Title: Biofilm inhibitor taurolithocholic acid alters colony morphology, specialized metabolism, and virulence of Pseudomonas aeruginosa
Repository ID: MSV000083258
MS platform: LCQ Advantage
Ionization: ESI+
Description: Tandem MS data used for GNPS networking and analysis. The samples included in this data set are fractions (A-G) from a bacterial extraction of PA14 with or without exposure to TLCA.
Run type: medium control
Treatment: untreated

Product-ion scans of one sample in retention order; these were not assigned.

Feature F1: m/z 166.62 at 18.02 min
peak_mz | rel_int
71.78 | 1279
73.80 | 2279
104.90 | 1479
120.05 | 2171
124.95 | 1571
134.07 | 3750
134.79 | 8070
148.85 | 4387
152.53 | 9999
166.64 | 9115

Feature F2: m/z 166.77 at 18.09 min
peak_mz | rel_int
92.31 | 1070
118.75 | 1415
120.08 | 1189
134.61 | 8525
138.91 | 1356
148.60 | 4235
149.79 | 508
151.42 | 545
152.55 | 9999
166.63 | 2790

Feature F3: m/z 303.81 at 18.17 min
peak_mz | rel_int
112.90 | 9999
150.05 | 915
198.71 | 909
266.70 | 1123
274.16 | 1205
284.62 | 1130
286.46 | 8534
288.85 | 417
301.75 | 474

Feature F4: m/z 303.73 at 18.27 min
peak_mz | rel_int
112.92 | 7734
179.20 | 495
204.65 | 1579
273.94 | 825
274.82 | 508
285.96 | 2306
286.71 | 9999
288.57 | 646
303.96 | 690

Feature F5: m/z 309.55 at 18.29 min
peak_mz | rel_int
113.79 | 3811
131.61 | 4068
254.41 | 2123
259.36 | 9999
275.07 | 8017
291.95 | 1645
294.46 | 2739
295.49 | 2123

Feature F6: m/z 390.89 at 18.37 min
peak_mz | rel_int
112.56 | 875
148.96 | 9999
166.79 | 5278
260.60 | 1123
272.87 | 806
275.71 | 541
277.01 | 492
278.73 | 7392

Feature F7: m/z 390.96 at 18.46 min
peak_mz | rel_int
148.98 | 9999
163.06 | 598
165.75 | 691
166.78 | 6645
180.64 | 502
260.35 | 1382
277.90 | 746
278.73 | 7065
343.90 | 503
366.05 | 460

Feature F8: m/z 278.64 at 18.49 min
peak_mz | rel_int
149.05 | 3711
166.73 | 759
182.47 | 1578
203.34 | 1515
204.59 | 9999
205.56 | 591
222.75 | 828
234.41 | 586
250.28 | 1343
259.05 | 677

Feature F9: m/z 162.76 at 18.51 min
peak_mz | rel_int
72.84 | 2688
105.09 | 9999
106.77 | 5068
116.36 | 1448
120.82 | 1169
129.71 | 1738
130.86 | 1300
144.98 | 2242
148.67 | 5986
159.11 | 1200

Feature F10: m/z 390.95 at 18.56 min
peak_mz | rel_int
148.96 | 9999
162.88 | 607
165.22 | 627
166.75 | 7280
180.68 | 459
260.54 | 1411
273.07 | 529
273.72 | 571
278.72 | 5497

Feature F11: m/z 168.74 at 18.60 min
peak_mz | rel_int
95.05 | 1250
106.82 | 1032
108.97 | 1431
122.77 | 1404
132.85 | 1717
136.80 | 5912
147.82 | 1023
149.91 | 1368
150.71 | 9999
154.58 | 3830

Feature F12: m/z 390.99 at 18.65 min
peak_mz | rel_int
148.94 | 9999
163.07 | 739
166.77 | 5502
260.36 | 975
278.72 | 6371
362.12 | 514
372.89 | 832

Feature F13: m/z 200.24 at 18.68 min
peak_mz | rel_int
84.85 | 4658
93.87 | 9999
156.49 | 2165
160.75 | 3404
167.46 | 3157
171.35 | 1701
181.31 | 2190
181.94 | 6231
182.76 | 9677
200.57 | 4101

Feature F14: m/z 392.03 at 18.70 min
peak_mz | rel_int
148.96 | 9999
149.87 | 781
163.20 | 493
166.73 | 6513
180.78 | 1158
210.95 | 564
260.39 | 2433
278.76 | 6254
279.88 | 658
377.66 | 458

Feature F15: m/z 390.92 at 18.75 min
peak_mz | rel_int
112.63 | 424
148.95 | 9999
163.03 | 514
166.79 | 4648
260.25 | 1297
278.66 | 6313

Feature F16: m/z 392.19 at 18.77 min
peak_mz | rel_int
148.94 | 9999
149.99 | 3164
166.78 | 4655
167.57 | 569
260.81 | 772
278.56 | 4502
279.91 | 2169
307.83 | 825
344.86 | 507
364.52 | 1215

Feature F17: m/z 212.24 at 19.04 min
peak_mz | rel_int
120.93 | 1231
131.77 | 2209
145.65 | 4094
158.81 | 1477
166.74 | 2766
175.65 | 2842
176.72 | 2788
194.76 | 9999
204.61 | 1575
211.89 | 4611

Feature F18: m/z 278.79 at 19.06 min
peak_mz | rel_int
148.84 | 7631
190.05 | 1664
202.75 | 459
204.69 | 9999
233.54 | 665
246.81 | 699
250.63 | 694
260.84 | 1216
264.52 | 3252

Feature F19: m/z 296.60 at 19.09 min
peak_mz | rel_int
130.48 | 1350
190.98 | 1719
195.05 | 610
226.87 | 3176
268.62 | 2055
278.98 | 9999

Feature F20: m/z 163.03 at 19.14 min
peak_mz | rel_int
80.73 | 4028
104.84 | 8485
106.79 | 9999
116.65 | 3786
118.49 | 5629
130.62 | 6498
134.43 | 3742
144.80 | 8774
148.53 | 6928
163.04 | 6430

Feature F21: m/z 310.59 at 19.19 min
peak_mz | rel_int
197.00 | 2646
207.89 | 9691
232.68 | 2683
236.75 | 4299
241.05 | 9999
250.76 | 2754
256.99 | 6459
264.69 | 5444
282.66 | 3503
292.54 | 7094

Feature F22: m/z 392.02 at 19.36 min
peak_mz | rel_int
149.00 | 9999
149.97 | 1106
166.67 | 4426
167.74 | 884
180.75 | 591
260.44 | 2442
277.99 | 402
278.78 | 6425
279.69 | 781

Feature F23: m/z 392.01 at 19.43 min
peak_mz | rel_int
148.15 | 421
148.93 | 9999
149.98 | 958
166.76 | 5497
260.45 | 2097
277.58 | 493
278.66 | 6406
279.62 | 1310

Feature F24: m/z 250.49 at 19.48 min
peak_mz | rel_int
127.42 | 1554
148.60 | 1494
176.85 | 1269
191.14 | 1373
192.54 | 1992
210.89 | 3205
217.58 | 3086
222.66 | 1988
232.79 | 9999
236.61 | 1315

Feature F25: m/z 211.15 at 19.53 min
peak_mz | rel_int
94.89 | 1230
126.90 | 654
138.92 | 952
148.92 | 9999
153.03 | 1885
164.92 | 1398
182.91 | 545
192.92 | 1006
197.68 | 927
203.82 | 675

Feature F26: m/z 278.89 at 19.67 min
peak_mz | rel_int
148.88 | 5102
163.06 | 743
166.55 | 1473
203.87 | 1710
204.59 | 9999
212.13 | 1683
218.13 | 419
246.86 | 715
265.15 | 963
278.95 | 2690

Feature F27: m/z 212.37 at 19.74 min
peak_mz | rel_int
148.88 | 1594
149.80 | 2351
153.02 | 583
170.81 | 614
176.67 | 987
180.91 | 1216
193.68 | 485
194.78 | 9999
200.18 | 471
212.05 | 3557

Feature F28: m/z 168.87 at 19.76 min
peak_mz | rel_int
80.82 | 2531
92.16 | 1191
106.72 | 3811
125.12 | 4321
132.81 | 3034
136.71 | 5502
150.69 | 9999
151.71 | 1438
153.76 | 1803
154.55 | 9423

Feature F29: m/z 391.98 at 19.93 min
peak_mz | rel_int
148.98 | 9999
150.05 | 442
165.88 | 409
166.83 | 3918
260.58 | 1343
277.72 | 406
278.73 | 6933
279.84 | 939

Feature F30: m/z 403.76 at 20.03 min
peak_mz | rel_int
222.94 | 965
280.71 | 1248
284.46 | 1356
296.92 | 861
339.86 | 618
368.85 | 643
374.13 | 915
386.03 | 4614
386.87 | 9999
396.59 | 558

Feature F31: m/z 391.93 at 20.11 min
peak_mz | rel_int
112.68 | 704
149.00 | 9999
149.96 | 762
165.96 | 518
166.77 | 4887
180.90 | 573
260.27 | 2019
277.82 | 440
278.76 | 8207
279.84 | 1041

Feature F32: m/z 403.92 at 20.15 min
peak_mz | rel_int
260.99 | 903
264.99 | 728
266.65 | 1218
272.57 | 926
280.77 | 2090
346.86 | 2333
349.90 | 959
368.87 | 1648
386.13 | 2038
386.97 | 9999

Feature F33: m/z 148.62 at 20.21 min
peak_mz | rel_int
104.67 | 531
106.96 | 1445
113.03 | 435
116.66 | 9999
129.87 | 1955
134.58 | 5029
148.57 | 2093

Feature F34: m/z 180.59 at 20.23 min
peak_mz | rel_int
105.11 | 2091
122.76 | 3769
124.03 | 1080
135.21 | 1809
136.72 | 1380
148.92 | 2610
152.89 | 1659
162.74 | 9999
168.82 | 1504
178.67 | 1110

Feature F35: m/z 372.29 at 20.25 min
peak_mz | rel_int
208.57 | 1560
255.89 | 3325
278.59 | 1138
292.55 | 4462
301.82 | 1678
340.42 | 1564
354.06 | 7040
354.72 | 9999
356.37 | 2119
357.94 | 2226

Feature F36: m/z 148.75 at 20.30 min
peak_mz | rel_int
84.63 | 622
101.86 | 685
116.53 | 9999
129.68 | 1194
133.08 | 685
134.50 | 1633

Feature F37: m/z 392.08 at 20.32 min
peak_mz | rel_int
149.00 | 9999
150.05 | 1119
162.97 | 513
166.76 | 6225
167.80 | 515
259.70 | 466
260.59 | 1356
278.72 | 8422
279.74 | 1958
363.09 | 558

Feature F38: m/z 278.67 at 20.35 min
peak_mz | rel_int
94.87 | 663
148.89 | 9516
166.57 | 2878
180.20 | 1465
203.43 | 852
204.56 | 9999
222.56 | 1417
232.72 | 874
260.61 | 1133
267.74 | 665

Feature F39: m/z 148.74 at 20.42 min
peak_mz | rel_int
101.70 | 988
116.62 | 9999
128.97 | 440
130.21 | 762
134.59 | 5439

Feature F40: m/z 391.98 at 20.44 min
peak_mz | rel_int
112.78 | 513
149.02 | 9999
150.04 | 1367
166.73 | 5331
167.83 | 496
259.53 | 502
260.56 | 1183
277.89 | 633
278.78 | 7475
279.79 | 471

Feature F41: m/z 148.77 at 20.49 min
peak_mz | rel_int
46.69 | 401
84.99 | 923
116.63 | 9999
130.77 | 406
133.63 | 438
134.57 | 3088

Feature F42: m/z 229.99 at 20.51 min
peak_mz | rel_int
133.94 | 2393
140.87 | 744
155.71 | 2039
193.80 | 1957
210.88 | 1556
212.03 | 7973
212.79 | 1558
215.10 | 4614
230.10 | 9999

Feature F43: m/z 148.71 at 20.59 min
peak_mz | rel_int
104.87 | 870
116.61 | 9999
120.69 | 437
129.35 | 1267
130.06 | 1278
134.63 | 4560
148.51 | 1570

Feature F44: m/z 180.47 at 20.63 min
peak_mz | rel_int
120.96 | 791
122.80 | 1262
134.61 | 605
148.19 | 1462
162.83 | 9999
180.59 | 889

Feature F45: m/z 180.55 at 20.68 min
peak_mz | rel_int
73.82 | 836
94.68 | 817
108.88 | 467
110.80 | 751
148.92 | 754
162.81 | 9999
165.35 | 1262
172.81 | 1504
180.79 | 843

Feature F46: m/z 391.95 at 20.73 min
peak_mz | rel_int
149.00 | 9999
150.05 | 478
166.77 | 4731
260.34 | 1669
277.98 | 527
278.75 | 7670
279.81 | 965

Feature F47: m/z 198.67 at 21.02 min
peak_mz | rel_int
148.16 | 1244
149.79 | 2900
152.91 | 1011
162.43 | 1280
165.89 | 2676
166.60 | 9999
179.61 | 3547
180.67 | 5097
184.26 | 4033
187.29 | 1798

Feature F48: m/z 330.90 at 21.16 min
peak_mz | rel_int
183.09 | 504
184.73 | 666
210.75 | 881
276.82 | 432
294.43 | 1096
295.05 | 9999
305.94 | 663
307.79 | 427
312.99 | 1731

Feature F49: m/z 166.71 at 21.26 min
peak_mz | rel_int
73.47 | 640
120.04 | 1583
124.62 | 1019
133.72 | 744
134.74 | 7206
148.92 | 1910
151.88 | 1535
152.63 | 9999
162.71 | 431
166.62 | 3571

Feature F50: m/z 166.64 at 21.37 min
peak_mz | rel_int
119.96 | 2290
120.86 | 997
122.56 | 556
133.64 | 2175
134.70 | 5717
148.82 | 2317
150.71 | 1127
152.49 | 9999
162.97 | 757
166.66 | 1645

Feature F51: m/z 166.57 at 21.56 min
peak_mz | rel_int
111.13 | 928
119.93 | 4655
133.42 | 1548
134.69 | 9999
136.83 | 807
148.88 | 2436
151.98 | 1488
152.77 | 6005
154.37 | 961
166.65 | 3459

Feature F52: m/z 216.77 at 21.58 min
peak_mz | rel_int
110.68 | 3027
113.03 | 2151
121.18 | 464
129.20 | 1072
160.98 | 862
180.84 | 586
181.77 | 412
184.45 | 1755
185.06 | 640
198.78 | 9999

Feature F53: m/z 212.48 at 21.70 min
peak_mz | rel_int
94.07 | 2384
149.85 | 1949
165.85 | 1151
166.85 | 2080
173.63 | 1778
176.69 | 1755
179.89 | 1617
180.66 | 2169
194.70 | 9999
210.28 | 2418

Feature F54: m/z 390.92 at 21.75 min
peak_mz | rel_int
112.55 | 461
148.98 | 9999
166.75 | 4594
180.63 | 503
260.51 | 1265
278.72 | 6396

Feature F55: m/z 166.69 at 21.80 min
peak_mz | rel_int
106.63 | 509
120.11 | 2363
130.55 | 1278
133.64 | 730
134.75 | 6015
138.75 | 2068
148.78 | 1542
152.62 | 9999
166.46 | 3491

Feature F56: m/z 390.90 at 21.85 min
peak_mz | rel_int
112.50 | 420
149.02 | 9999
166.75 | 5380
180.70 | 411
259.64 | 518
260.61 | 1401
278.69 | 5805

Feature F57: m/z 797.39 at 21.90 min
peak_mz | rel_int
387.81 | 9999
420.44 | 3152
438.87 | 1252
562.41 | 1621
708.25 | 1606
735.09 | 4460
736.38 | 1498
739.17 | 2274
753.15 | 3996
767.24 | 2297

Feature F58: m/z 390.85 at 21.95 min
peak_mz | rel_int
112.72 | 512
148.95 | 9999
166.75 | 4555
180.67 | 517
259.98 | 745
260.65 | 696
278.71 | 6127

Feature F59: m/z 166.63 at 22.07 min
peak_mz | rel_int
73.72 | 746
119.95 | 1546
130.80 | 626
133.42 | 848
134.69 | 9545
148.85 | 4885
151.54 | 1024
152.58 | 9999
166.50 | 4216

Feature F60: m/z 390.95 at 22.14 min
peak_mz | rel_int
112.66 | 432
149.01 | 9999
166.75 | 5532
180.69 | 607
260.49 | 2019
278.66 | 8105

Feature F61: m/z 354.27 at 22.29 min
peak_mz | rel_int
169.61 | 943
213.20 | 650
244.89 | 3930
270.74 | 2597
284.34 | 1644
297.99 | 1517
318.24 | 639
342.96 | 687
352.40 | 747
354.34 | 9999

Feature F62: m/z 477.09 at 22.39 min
peak_mz | rel_int
255.79 | 7626
290.14 | 1200
334.68 | 9999
335.66 | 4538
336.88 | 3137
347.76 | 9149
352.17 | 4089
394.15 | 3029
423.06 | 1138
440.41 | 3828

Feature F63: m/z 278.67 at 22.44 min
peak_mz | rel_int
149.03 | 5126
151.72 | 554
167.18 | 1014
204.54 | 9999
209.07 | 515
232.98 | 629
242.58 | 974
250.17 | 982
260.16 | 2047
260.79 | 1404

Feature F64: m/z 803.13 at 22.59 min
peak_mz | rel_int
403.00 | 1451
464.88 | 1444
472.80 | 3003
559.00 | 4743
626.83 | 1875
707.18 | 1566
723.25 | 9999
739.12 | 1474
767.68 | 5273
803.27 | 3464

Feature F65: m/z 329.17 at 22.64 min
peak_mz | rel_int
153.38 | 1715
175.03 | 1622
228.82 | 580
249.05 | 1463
250.53 | 874
252.70 | 2627
268.18 | 9999
303.26 | 7358

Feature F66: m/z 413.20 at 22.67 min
peak_mz | rel_int
216.86 | 270
300.84 | 2495
301.64 | 413
326.12 | 227
357.63 | 193
365.75 | 227
370.14 | 392
371.69 | 202
396.01 | 269
413.11 | 9999

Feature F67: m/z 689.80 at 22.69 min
peak_mz | rel_int
241.48 | 4643
317.55 | 9999
432.82 | 3217
455.22 | 1656
472.61 | 2546
556.59 | 2346
625.62 | 3286
635.42 | 2683
642.80 | 3405
660.34 | 2311

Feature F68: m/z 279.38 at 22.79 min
peak_mz | rel_int
148.97 | 9999
163.10 | 2871
166.72 | 2142
180.77 | 1341
186.90 | 1167
204.58 | 8515
240.14 | 1031
250.97 | 2800
251.77 | 1327
260.93 | 1332

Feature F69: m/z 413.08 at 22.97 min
peak_mz | rel_int
241.91 | 622
250.62 | 321
273.27 | 416
300.91 | 2998
301.72 | 666
304.62 | 385
360.14 | 511
377.06 | 388
395.13 | 440
413.05 | 9999

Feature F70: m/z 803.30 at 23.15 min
peak_mz | rel_int
227.00 | 637
412.38 | 453
412.99 | 9999
416.64 | 503
640.04 | 2822
687.12 | 860
717.55 | 409
731.42 | 4794

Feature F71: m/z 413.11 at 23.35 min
peak_mz | rel_int
170.88 | 461
188.57 | 505
202.60 | 406
286.83 | 337
300.92 | 4426
301.88 | 786
348.89 | 293
395.15 | 442
398.63 | 290
413.09 | 9999

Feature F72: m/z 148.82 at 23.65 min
peak_mz | rel_int
116.58 | 9999
129.82 | 1548
134.46 | 2573
148.68 | 468

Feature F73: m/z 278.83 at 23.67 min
peak_mz | rel_int
149.00 | 5175
165.97 | 810
166.76 | 9999
204.65 | 1160
278.44 | 532

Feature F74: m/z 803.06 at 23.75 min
peak_mz | rel_int
413.03 | 9999
430.23 | 3181
631.60 | 5112
661.80 | 3927
690.64 | 4670
714.51 | 3683
717.53 | 6788
733.83 | 4993
785.34 | 2128
790.16 | 3272

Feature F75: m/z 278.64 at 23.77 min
peak_mz | rel_int
149.03 | 6152
166.75 | 9999
180.74 | 812
204.04 | 1754
204.67 | 6952
246.96 | 768
250.64 | 850
260.66 | 1326
261.29 | 498
264.29 | 876

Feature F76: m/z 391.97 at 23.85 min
peak_mz | rel_int
148.99 | 9999
166.73 | 5043
180.78 | 419
260.32 | 2103
278.72 | 8193
279.74 | 490

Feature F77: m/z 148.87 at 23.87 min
peak_mz | rel_int
116.63 | 9999
129.70 | 1445
133.73 | 817
134.53 | 2629
148.93 | 649

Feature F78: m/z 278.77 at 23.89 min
peak_mz | rel_int
112.53 | 462
148.95 | 9999
162.85 | 1208
166.68 | 9052
180.81 | 794
203.29 | 561
204.61 | 7099
260.83 | 549
265.35 | 644
278.97 | 427

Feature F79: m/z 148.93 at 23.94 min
peak_mz | rel_int
101.76 | 532
102.75 | 401
104.85 | 970
115.71 | 836
116.71 | 9999
129.89 | 891
134.49 | 5527
148.67 | 4113

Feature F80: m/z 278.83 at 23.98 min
peak_mz | rel_int
148.94 | 9999
166.72 | 5136
203.84 | 1196
204.63 | 9408
222.67 | 530
259.83 | 767
264.32 | 865
270.17 | 801
272.09 | 668
279.11 | 506

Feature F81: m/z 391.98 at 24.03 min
peak_mz | rel_int
149.00 | 9999
166.75 | 5209
180.56 | 504
260.49 | 1454
278.67 | 7846

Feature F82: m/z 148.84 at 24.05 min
peak_mz | rel_int
81.39 | 692
84.73 | 1128
101.65 | 631
106.85 | 543
116.58 | 9999
120.96 | 773
129.87 | 1136
130.88 | 597
134.30 | 3628
148.75 | 3115

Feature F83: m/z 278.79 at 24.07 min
peak_mz | rel_int
148.94 | 5942
165.87 | 536
166.68 | 6215
202.24 | 525
203.63 | 2151
204.59 | 9999
222.70 | 483
246.96 | 606
263.60 | 508

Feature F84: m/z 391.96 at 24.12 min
peak_mz | rel_int
149.01 | 9999
166.72 | 5956
260.49 | 1586
278.73 | 7724

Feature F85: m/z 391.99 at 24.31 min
peak_mz | rel_int
149.02 | 9999
163.06 | 519
166.72 | 6000
260.59 | 1882
278.15 | 684
278.78 | 7328
279.77 | 473

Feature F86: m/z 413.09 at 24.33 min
peak_mz | rel_int
170.82 | 374
188.55 | 632
299.64 | 193
300.91 | 4362
301.86 | 729
321.32 | 274
322.78 | 294
402.50 | 277
403.79 | 343
413.11 | 9999

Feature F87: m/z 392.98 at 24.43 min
peak_mz | rel_int
148.94 | 9999
150.01 | 7265
164.04 | 840
166.79 | 4821
167.72 | 3715
260.44 | 1086
261.42 | 2430
278.78 | 4274
279.77 | 7753
280.71 | 908

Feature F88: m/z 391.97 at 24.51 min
peak_mz | rel_int
112.75 | 402
148.96 | 9999
149.95 | 573
162.89 | 468
166.75 | 4816
260.05 | 983
260.67 | 880
278.74 | 7040

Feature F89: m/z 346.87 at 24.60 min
peak_mz | rel_int
182.70 | 2026
212.86 | 1968
232.63 | 1176
260.22 | 1315
276.70 | 1095
292.92 | 1236
315.34 | 1865
316.72 | 1721
328.98 | 9999
345.08 | 1653

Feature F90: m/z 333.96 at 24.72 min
peak_mz | rel_int
123.60 | 505
195.86 | 1975
236.92 | 1925
298.21 | 453
299.05 | 2284
301.77 | 695
315.71 | 2265
316.76 | 9999
333.90 | 600

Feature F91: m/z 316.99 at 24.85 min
peak_mz | rel_int
113.74 | 783
188.26 | 787
204.70 | 853
222.64 | 1671
240.46 | 2003
268.46 | 1033
280.91 | 2776
298.76 | 9999
301.92 | 1587
308.43 | 2057

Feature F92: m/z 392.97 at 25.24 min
peak_mz | rel_int
148.94 | 9999
150.02 | 5761
166.78 | 6313
167.80 | 1916
259.92 | 565
260.64 | 654
261.40 | 2163
278.78 | 4033
279.79 | 6943
280.80 | 767

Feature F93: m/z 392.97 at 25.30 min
peak_mz | rel_int
148.97 | 9999
149.99 | 4248
166.71 | 4797
167.76 | 2783
260.46 | 988
261.47 | 1721
278.74 | 3044
279.77 | 5122
280.87 | 747

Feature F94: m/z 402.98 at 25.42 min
peak_mz | rel_int
212.70 | 785
216.63 | 553
258.70 | 808
268.63 | 804
272.62 | 1606
328.69 | 9999
360.78 | 1695

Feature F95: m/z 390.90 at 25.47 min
peak_mz | rel_int
148.99 | 9999
166.70 | 5146
259.82 | 549
260.52 | 1182
278.72 | 6733

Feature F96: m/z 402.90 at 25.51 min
peak_mz | rel_int
268.62 | 767
272.65 | 3103
327.79 | 581
328.70 | 9999
360.83 | 1139
384.77 | 475

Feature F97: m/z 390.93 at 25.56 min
peak_mz | rel_int
149.01 | 9999
162.96 | 400
166.76 | 5331
260.44 | 1525
278.66 | 6782

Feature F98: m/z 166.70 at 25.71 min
peak_mz | rel_int
108.75 | 651
119.74 | 2196
120.62 | 705
132.77 | 517
134.65 | 7563
148.90 | 9999
151.45 | 574
152.63 | 4196
166.81 | 3410

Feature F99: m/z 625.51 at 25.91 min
peak_mz | rel_int
220.69 | 2583
224.62 | 4226
238.15 | 7948
239.59 | 3650
294.88 | 4304
295.98 | 5175
299.60 | 3701
369.69 | 8344
496.85 | 9999
607.72 | 3452

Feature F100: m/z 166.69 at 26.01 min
peak_mz | rel_int
106.80 | 794
116.55 | 685
119.97 | 3879
130.86 | 555
134.67 | 4516
148.88 | 9999
152.55 | 4108

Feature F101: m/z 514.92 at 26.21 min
peak_mz | rel_int
218.72 | 7206
240.83 | 7568
344.85 | 4799
363.92 | 6220
398.05 | 4536
401.74 | 7436
422.16 | 3601
485.61 | 9999
496.68 | 9267
500.45 | 3569

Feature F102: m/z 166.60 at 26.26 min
peak_mz | rel_int
120.03 | 729
134.70 | 3386
143.44 | 522
148.88 | 9999
151.99 | 785
152.66 | 2505
164.90 | 449
166.58 | 2600

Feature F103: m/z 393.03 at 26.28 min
peak_mz | rel_int
149.02 | 9999
150.04 | 4296
166.79 | 4392
167.75 | 2971
260.82 | 1240
261.61 | 1301
278.76 | 3781
279.77 | 5214
280.80 | 589
374.87 | 579

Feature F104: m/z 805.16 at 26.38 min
peak_mz | rel_int
335.76 | 955
358.99 | 761
413.04 | 9604
414.10 | 9999
593.77 | 522
658.89 | 690
691.87 | 713
759.23 | 1451
787.34 | 455
805.46 | 1165

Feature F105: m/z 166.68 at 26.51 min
peak_mz | rel_int
119.86 | 2522
120.88 | 1333
130.50 | 575
134.67 | 3029
149.03 | 9999
152.59 | 4399
154.60 | 787
162.76 | 1512
166.46 | 776

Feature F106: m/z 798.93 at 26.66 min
peak_mz | rel_int
384.12 | 3252
413.02 | 1795
451.81 | 2673
557.14 | 9999
591.35 | 2098
638.72 | 2101
699.09 | 4445
742.09 | 3325
781.34 | 1348
784.79 | 2246

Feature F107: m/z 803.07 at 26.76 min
peak_mz | rel_int
413.02 | 4526
418.75 | 1256
461.81 | 4482
560.45 | 9999
610.88 | 1494
657.52 | 1930
665.43 | 5981
699.49 | 2942
721.45 | 3061
770.33 | 3535

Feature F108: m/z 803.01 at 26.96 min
peak_mz | rel_int
399.00 | 7052
411.73 | 2961
412.49 | 3712
451.09 | 6138
572.90 | 3875
668.01 | 9256
734.19 | 3290
781.33 | 9999
784.03 | 3690
787.26 | 8078

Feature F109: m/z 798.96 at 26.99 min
peak_mz | rel_int
299.98 | 3872
492.13 | 5771
573.11 | 2590
585.77 | 9999
667.76 | 1987
672.96 | 3864
684.98 | 2524
697.61 | 3823
699.02 | 1997
788.52 | 2715

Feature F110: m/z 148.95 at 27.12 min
peak_mz | rel_int
101.65 | 583
102.55 | 953
116.67 | 9999
129.73 | 1373
134.45 | 4440
148.56 | 3286

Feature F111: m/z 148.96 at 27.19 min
peak_mz | rel_int
115.50 | 869
116.63 | 9999
134.74 | 2346
149.03 | 3244

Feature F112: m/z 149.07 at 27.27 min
peak_mz | rel_int
92.69 | 970
102.17 | 1163
115.01 | 654
116.59 | 9999
129.84 | 1274
130.70 | 2302
131.83 | 660
133.82 | 1084
134.52 | 9608

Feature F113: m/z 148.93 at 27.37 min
peak_mz | rel_int
101.59 | 539
104.96 | 1483
116.57 | 9999
133.35 | 428
134.47 | 3745
149.06 | 2051

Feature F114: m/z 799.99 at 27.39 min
peak_mz | rel_int
355.82 | 4874
469.71 | 3431
523.11 | 9784
549.01 | 9999
575.20 | 7918
660.56 | 3825
684.89 | 9462
753.03 | 4865
753.74 | 6002
776.02 | 4941

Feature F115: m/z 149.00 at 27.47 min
peak_mz | rel_int
55.92 | 422
101.87 | 732
115.22 | 1066
116.54 | 9999
120.71 | 859
129.73 | 994
134.62 | 1437
148.89 | 3906

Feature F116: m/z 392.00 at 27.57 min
peak_mz | rel_int
149.00 | 9999
166.78 | 4216
260.53 | 2232
278.71 | 6806

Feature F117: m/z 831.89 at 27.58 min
peak_mz | rel_int
266.75 | 1784
268.87 | 947
298.48 | 2167
354.82 | 9999
358.38 | 1885
372.54 | 1566
428.66 | 1025
491.65 | 1334
502.71 | 1705
684.48 | 1044

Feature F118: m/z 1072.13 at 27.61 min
peak_mz | rel_int
745.45 | 352
813.44 | 2062
1035.29 | 1874
1050.01 | 2549
1071.73 | 9999
